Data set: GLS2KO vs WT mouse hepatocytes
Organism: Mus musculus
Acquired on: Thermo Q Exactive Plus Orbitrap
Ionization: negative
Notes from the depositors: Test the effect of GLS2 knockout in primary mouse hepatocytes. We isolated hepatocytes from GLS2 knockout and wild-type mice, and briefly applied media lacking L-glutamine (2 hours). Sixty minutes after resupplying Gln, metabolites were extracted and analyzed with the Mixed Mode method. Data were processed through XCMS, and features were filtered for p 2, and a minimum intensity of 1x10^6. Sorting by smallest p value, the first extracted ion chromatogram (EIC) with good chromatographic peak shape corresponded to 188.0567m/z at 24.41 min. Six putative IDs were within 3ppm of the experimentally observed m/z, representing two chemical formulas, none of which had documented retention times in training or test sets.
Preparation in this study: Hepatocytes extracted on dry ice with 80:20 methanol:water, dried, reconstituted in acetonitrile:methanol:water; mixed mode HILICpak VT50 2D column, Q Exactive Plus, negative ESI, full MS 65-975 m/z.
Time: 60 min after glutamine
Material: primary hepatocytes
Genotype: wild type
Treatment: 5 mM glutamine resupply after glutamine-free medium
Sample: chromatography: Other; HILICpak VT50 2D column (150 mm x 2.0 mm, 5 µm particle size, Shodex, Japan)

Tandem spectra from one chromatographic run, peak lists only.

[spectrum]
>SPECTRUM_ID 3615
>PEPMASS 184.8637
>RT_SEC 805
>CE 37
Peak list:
72.344 = 4
85.861 = 3
126.905 = 100
127.863 = 3
174.636 = 3
184.864 = 36

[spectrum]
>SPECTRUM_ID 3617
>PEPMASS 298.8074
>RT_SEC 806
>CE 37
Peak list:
58.987 = 17
63.063 = 17
70.020 = 16
80.015 = 17
81.002 = 16
126.905 = 100
165.917 = 15
172.959 = 18

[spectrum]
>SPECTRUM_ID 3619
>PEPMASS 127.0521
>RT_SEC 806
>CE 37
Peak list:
126.905 = 100

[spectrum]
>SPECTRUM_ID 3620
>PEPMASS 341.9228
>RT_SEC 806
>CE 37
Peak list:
51.286 = 2
52.765 = 2
60.687 = 2
72.291 = 3
115.725 = 2
122.370 = 2
126.905 = 100
179.259 = 2
194.152 = 2
228.789 = 2

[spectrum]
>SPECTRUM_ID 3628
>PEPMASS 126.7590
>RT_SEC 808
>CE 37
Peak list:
126.905 = 100
127.049 = 1

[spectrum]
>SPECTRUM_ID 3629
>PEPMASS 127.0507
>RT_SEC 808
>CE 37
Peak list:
126.905 = 100
127.050 = 1

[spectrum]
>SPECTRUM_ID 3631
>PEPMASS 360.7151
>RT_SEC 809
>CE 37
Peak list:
126.905 = 100
333.278 = 5
355.935 = 7
360.715 = 97

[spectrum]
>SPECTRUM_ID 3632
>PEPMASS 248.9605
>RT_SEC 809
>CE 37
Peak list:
98.949 = 100
112.986 = 4
126.905 = 10

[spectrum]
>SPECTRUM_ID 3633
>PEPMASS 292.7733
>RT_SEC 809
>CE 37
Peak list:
65.564 = 3
74.822 = 3
117.617 = 3
126.905 = 100
194.756 = 3
232.530 = 3
292.774 = 32

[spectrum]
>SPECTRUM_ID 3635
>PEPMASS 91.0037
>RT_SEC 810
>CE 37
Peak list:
66.911 = 74
73.087 = 100
79.919 = 64

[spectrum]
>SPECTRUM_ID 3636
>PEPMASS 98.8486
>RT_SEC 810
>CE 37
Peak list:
82.954 = 100

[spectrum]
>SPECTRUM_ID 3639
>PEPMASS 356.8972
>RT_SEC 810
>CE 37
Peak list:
64.494 = 2
65.732 = 2
73.025 = 3
75.661 = 2
78.248 = 2
86.532 = 2
126.905 = 100
134.986 = 2

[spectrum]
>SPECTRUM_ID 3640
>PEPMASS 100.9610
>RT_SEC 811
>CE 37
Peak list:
84.951 = 100

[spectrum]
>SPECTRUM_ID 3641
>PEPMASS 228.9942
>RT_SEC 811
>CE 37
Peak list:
59.020 = 89
95.102 = 99
113.973 = 100
149.153 = 85

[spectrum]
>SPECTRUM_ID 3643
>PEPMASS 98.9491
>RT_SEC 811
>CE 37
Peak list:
82.954 = 5
98.949 = 100

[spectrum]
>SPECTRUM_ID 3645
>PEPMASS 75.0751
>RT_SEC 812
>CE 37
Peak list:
72.993 = 100
75.075 = 7

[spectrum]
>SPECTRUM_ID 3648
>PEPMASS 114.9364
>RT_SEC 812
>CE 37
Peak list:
50.664 = 2
60.817 = 2
72.525 = 3
91.196 = 2
95.663 = 2
99.580 = 2
114.936 = 100

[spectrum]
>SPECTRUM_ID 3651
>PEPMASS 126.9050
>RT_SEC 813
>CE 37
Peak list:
126.905 = 100

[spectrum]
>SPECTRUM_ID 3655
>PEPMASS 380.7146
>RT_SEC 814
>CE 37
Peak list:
126.905 = 100
380.715 = 13

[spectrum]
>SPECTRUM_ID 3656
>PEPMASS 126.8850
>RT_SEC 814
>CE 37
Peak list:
126.905 = 100
127.049 = 1

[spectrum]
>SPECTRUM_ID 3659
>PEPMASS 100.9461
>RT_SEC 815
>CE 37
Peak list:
84.951 = 4
100.946 = 100

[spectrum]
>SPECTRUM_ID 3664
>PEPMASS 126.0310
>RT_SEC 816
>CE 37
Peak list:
56.767 = 22
59.523 = 18
61.295 = 17
62.139 = 15
71.340 = 100
83.597 = 20
87.464 = 17
97.389 = 34

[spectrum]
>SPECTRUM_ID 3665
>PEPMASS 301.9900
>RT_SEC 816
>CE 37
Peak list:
75.161 = 11
84.488 = 10
126.905 = 100
165.168 = 10
205.378 = 10
238.898 = 12
254.428 = 10

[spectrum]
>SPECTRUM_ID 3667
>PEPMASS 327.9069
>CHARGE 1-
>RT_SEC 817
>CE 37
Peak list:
126.905 = 100

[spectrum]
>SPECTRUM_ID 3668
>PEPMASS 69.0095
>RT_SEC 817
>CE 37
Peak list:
69.009 = 100

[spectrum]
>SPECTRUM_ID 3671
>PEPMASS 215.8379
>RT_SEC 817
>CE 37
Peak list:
104.121 = 2
124.976 = 2
126.905 = 50
215.838 = 100

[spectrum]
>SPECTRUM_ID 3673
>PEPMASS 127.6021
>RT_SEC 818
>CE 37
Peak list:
50.283 = 100
58.724 = 94
58.955 = 95
93.287 = 96

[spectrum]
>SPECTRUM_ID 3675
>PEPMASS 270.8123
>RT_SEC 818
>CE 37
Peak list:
126.905 = 100
270.813 = 3

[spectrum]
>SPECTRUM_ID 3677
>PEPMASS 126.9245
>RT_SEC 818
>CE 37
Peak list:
126.905 = 100
127.050 = 1

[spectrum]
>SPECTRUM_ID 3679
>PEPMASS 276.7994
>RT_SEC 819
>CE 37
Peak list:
126.905 = 100
276.799 = 100

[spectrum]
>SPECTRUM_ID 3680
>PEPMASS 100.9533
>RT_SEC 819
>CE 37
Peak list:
84.951 = 100

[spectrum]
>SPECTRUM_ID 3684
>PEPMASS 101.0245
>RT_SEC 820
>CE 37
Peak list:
84.951 = 100

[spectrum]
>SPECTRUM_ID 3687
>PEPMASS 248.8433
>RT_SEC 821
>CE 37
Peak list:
98.949 = 100
112.986 = 4
126.905 = 10
248.844 = 18

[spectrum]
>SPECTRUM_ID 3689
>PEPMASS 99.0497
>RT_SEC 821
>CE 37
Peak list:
82.954 = 100
99.049 = 15

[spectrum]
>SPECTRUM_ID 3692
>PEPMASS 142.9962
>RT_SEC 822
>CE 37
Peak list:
56.380 = 11
57.614 = 12
63.226 = 12
72.560 = 22
75.009 = 100
75.422 = 10
79.413 = 13
93.658 = 10
109.694 = 12
112.149 = 12
131.372 = 11

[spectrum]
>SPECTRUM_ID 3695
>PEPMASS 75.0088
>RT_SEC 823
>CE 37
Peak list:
72.993 = 8
75.009 = 100

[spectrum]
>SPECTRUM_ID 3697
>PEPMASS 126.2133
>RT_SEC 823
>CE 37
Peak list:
55.410 = 18
58.845 = 17
65.202 = 17
72.191 = 21
126.214 = 100

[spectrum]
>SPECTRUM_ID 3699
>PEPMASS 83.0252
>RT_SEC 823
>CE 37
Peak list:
50.347 = 4
61.510 = 4
66.536 = 5
67.039 = 4
68.133 = 4
72.636 = 7
83.025 = 100

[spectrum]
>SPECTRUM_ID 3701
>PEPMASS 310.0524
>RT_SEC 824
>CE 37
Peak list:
102.056 = 90
107.041 = 39
126.905 = 89
149.968 = 41
170.044 = 100
174.078 = 88
238.121 = 48
260.096 = 46

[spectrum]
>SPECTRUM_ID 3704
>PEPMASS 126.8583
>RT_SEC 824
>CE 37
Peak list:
126.905 = 100
127.049 = 1
